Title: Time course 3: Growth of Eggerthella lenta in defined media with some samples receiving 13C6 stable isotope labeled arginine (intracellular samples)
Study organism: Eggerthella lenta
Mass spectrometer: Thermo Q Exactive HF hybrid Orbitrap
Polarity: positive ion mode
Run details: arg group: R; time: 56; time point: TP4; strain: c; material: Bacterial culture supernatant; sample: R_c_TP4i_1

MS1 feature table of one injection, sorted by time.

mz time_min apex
297.1911 1.54 7.2e4
99.9481 1.54 6.7e4
133.9270 1.54 6.1e4
181.0151 1.54 3.4e4
214.9719 1.54 1.6e5
213.2130 1.54 1.5e5
214.0556 1.54 7.1e4
217.0980 1.55 7.8e4
357.3477 1.55 6.6e4
440.2488 1.55 5.9e4
314.2175 1.56 2.9e5
211.1997 1.56 1.4e5
258.1705 1.56 1.0e5
153.1023 1.56 5.1e4
198.1960 1.57 8.5e4
196.1525 1.57 7.4e4
505.7496 1.57 5.7e4
186.1684 1.57 4.9e4
394.3526 1.57 4.8e4
296.1708 1.58 1.0e5
219.0483 1.58 4.5e4
182.0219 1.58 4.4e4
214.0706 1.59 3.2e5
214.1121 1.59 2.3e5
195.9936 1.59 1.4e5
182.9695 1.59 1.1e5
330.2123 1.59 7.5e4
90.5070 1.59 6.3e4
428.2491 1.59 4.4e4
178.9905 1.59 3.8e4
283.0743 1.60 2.5e5
153.0912 1.60 1.4e5
125.0962 1.60 1.0e5
99.0136 1.60 8.8e4
303.2725 1.60 8.1e4
277.8602 1.60 6.4e4
264.2439 1.60 6.1e4
128.9632 1.60 5.3e4
214.1460 1.61 3.4e5
152.1071 1.61 1.3e5
